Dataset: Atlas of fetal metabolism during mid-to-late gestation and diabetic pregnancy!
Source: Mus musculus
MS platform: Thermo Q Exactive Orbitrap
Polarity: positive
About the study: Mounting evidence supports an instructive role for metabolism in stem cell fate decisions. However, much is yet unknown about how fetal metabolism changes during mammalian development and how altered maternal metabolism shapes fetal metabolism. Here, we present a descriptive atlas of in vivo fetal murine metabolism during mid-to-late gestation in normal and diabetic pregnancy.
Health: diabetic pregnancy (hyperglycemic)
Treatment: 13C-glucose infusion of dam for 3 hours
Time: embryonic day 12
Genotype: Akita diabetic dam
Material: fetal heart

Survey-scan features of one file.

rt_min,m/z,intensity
13.66,212.1202,1.5e4
13.66,189.1618,9.3e3
13.66,189.1416,7.7e3
13.66,189.1483,5.7e3
13.66,135.0804,4.2e3
13.72,198.0071,5.5e3
13.72,187.9448,4.5e3
13.72,168.1130,4.1e3
13.72,142.9385,3.9e3
13.83,212.1768,3.9e4
13.83,223.9861,3.9e3
13.89,231.1432,4.2e3
13.95,262.8878,1.2e5
13.95,274.9588,1.1e5
13.95,284.8696,6.3e4
13.95,279.9143,6.2e4
13.95,306.8515,2.3e4
13.95,325.8960,2.1e4
13.95,473.9752,1.6e4
13.95,360.9056,1.4e4
13.95,366.9101,9.8e3
13.95,316.9276,8.9e3
13.95,320.9278,8.6e3
13.95,300.8434,8.4e3
13.95,514.8579,6.9e3
13.95,124.0409,6.9e3
13.95,278.8614,6.9e3
13.95,536.1640,6.4e3
13.95,328.8333,6.3e3
13.95,382.8871,6.3e3
13.95,325.8835,4.9e3
14.01,212.0805,2.3e4
14.01,469.0199,1.8e4
14.01,344.9280,8.1e3
14.01,495.9570,7.6e3
14.01,259.9370,6.0e3
14.01,322.8256,5.0e3
14.01,156.1382,4.4e3
14.07,212.1224,9.0e3
14.07,154.0861,5.4e3
14.07,278.2110,5.0e3
14.07,118.0821,4.5e3
14.13,94.0656,5.1e3
14.18,279.0928,4.6e3
14.18,205.1182,4.0e3
14.24,161.0920,4.2e3
14.30,380.8097,5.8e3
14.30,462.8535,5.7e3
14.30,198.0071,4.4e3
14.35,337.8984,2.0e5
14.35,354.9249,1.4e5
14.35,359.8803,6.0e4
14.35,342.8538,5.8e4
14.35,364.8357,5.2e4
14.35,386.8174,1.8e4
14.35,400.8944,1.6e4
14.35,405.8495,1.1e4
14.35,212.0492,1.0e4
14.35,396.8934,9.4e3
14.35,548.9859,9.2e3
14.35,553.9415,8.1e3
14.35,416.8716,7.9e3
14.35,408.7994,6.1e3
14.35,255.2315,5.6e3
14.35,187.1439,4.9e3
14.35,421.8260,4.8e3
14.35,116.1072,4.2e3
14.41,447.3459,5.4e3
14.41,204.0866,4.5e3
14.41,318.1541,4.1e3
14.41,371.3149,3.8e3
14.47,212.1194,1.6e4
14.47,124.0413,7.4e3
14.47,87.0558,4.3e3
14.52,212.0619,6.4e4
14.52,212.0693,1.6e4
14.52,179.0103,8.9e3
14.52,270.1806,6.0e3
14.52,232.1904,5.8e3
14.52,394.1884,5.3e3
14.52,104.0593,4.9e3
14.52,124.0039,4.6e3
14.52,131.0815,4.6e3
14.52,118.0908,4.5e3
14.58,163.0327,2.1e4
14.70,217.9497,1.8e4
14.70,180.0864,7.9e3
14.70,279.1010,6.2e3
14.70,159.1015,5.4e3
14.70,262.9067,4.1e3
14.70,221.0738,3.6e3
14.76,434.8912,3.6e4
14.76,417.8645,1.7e4
14.76,242.9991,1.1e4
14.76,213.1323,5.0e3
14.76,174.0760,4.8e3
14.76,272.0324,4.5e3
14.82,439.8467,1.3e4
14.82,497.8870,9.9e3
14.82,444.8019,6.6e3
14.82,496.8379,5.6e3
14.82,178.9029,4.0e3
14.87,158.9218,7.5e3
14.87,218.1019,4.7e3
14.87,154.0861,4.6e3
14.87,101.0601,4.4e3
14.87,108.0811,4.0e3
14.93,223.9540,1.4e4
14.93,124.0412,9.0e3
14.93,220.9249,7.7e3
14.93,159.1239,5.0e3
14.93,207.0592,4.3e3
14.99,141.0508,3.0e4
14.99,212.1178,1.9e4
14.99,201.9727,1.3e4
14.99,239.9319,1.3e4
14.99,238.8982,6.7e3
14.99,158.1651,5.9e3
14.99,82.0143,5.1e3
14.99,142.9385,4.4e3
14.99,284.1962,4.0e3
15.05,212.1794,2.5e4
15.05,354.0230,6.2e3
15.10,129.0659,5.4e3
15.10,280.9833,4.4e3
15.16,121.9732,5.0e3
15.16,110.0716,4.3e3
15.22,212.0105,2.7e4
15.22,291.0681,2.5e4
15.22,234.0895,4.6e3
15.22,188.0268,4.0e3
15.27,388.1957,4.8e3
15.33,212.0536,2.5e4
15.33,183.9746,5.5e3
15.33,187.1440,5.1e3
15.39,314.0487,6.6e3
15.39,189.1484,5.9e3
15.39,375.9368,5.5e3
15.39,178.9028,5.2e3
15.39,281.9447,4.5e3
15.39,376.0042,4.5e3
15.44,212.0154,2.2e4
15.44,187.1327,5.1e3
15.50,213.1314,5.4e3
15.50,252.0480,5.1e3
15.50,125.0962,4.8e3
15.50,103.1233,4.4e3
15.56,212.0811,2.4e4
15.56,290.0340,2.3e4
15.56,145.1083,1.7e4
15.56,202.0684,9.3e3
15.56,213.1845,5.1e3
15.56,138.0661,4.6e3
15.56,272.2579,4.5e3
15.56,380.0204,4.4e3
15.61,212.0642,4.4e4
15.61,122.0064,3.5e4
15.61,275.0905,2.5e4
15.61,154.9901,1.3e4
15.61,195.9741,5.1e3
15.61,198.0167,4.3e3
15.67,120.1020,1.5e4
15.67,300.9228,6.3e3
15.67,392.2865,5.9e3
15.73,212.0595,6.8e4
15.73,104.0822,1.8e4
15.73,124.0411,8.4e3
15.73,130.0975,7.8e3
15.73,94.0656,4.6e3
15.73,116.1072,4.6e3
15.73,193.1433,4.0e3
15.78,233.9674,6.6e3
15.78,244.0330,4.8e3
15.78,406.2216,4.6e3
15.78,372.0329,4.2e3
15.84,212.0496,1.5e4
15.84,382.1995,6.0e3
15.90,212.1313,4.4e4
15.90,183.9745,4.6e3
15.96,201.1233,4.7e3
15.96,161.0919,4.5e3
15.96,135.0804,4.3e3
16.01,369.9999,4.3e3
16.01,218.1019,4.2e3
16.01,244.2266,4.2e3
16.07,212.1387,1.5e4
16.07,143.0702,6.1e3
16.13,359.9210,5.7e3
16.13,198.1488,5.3e3
16.13,220.9372,5.3e3
16.13,143.0484,4.9e3
16.13,166.1436,4.0e3
16.18,221.0169,1.2e4
16.18,118.1004,6.8e3
16.18,536.1642,5.7e3
16.18,277.9569,4.6e3
16.24,212.1284,6.2e4
16.24,212.0119,3.3e4
16.24,274.0565,2.7e4
16.24,204.1595,5.2e3
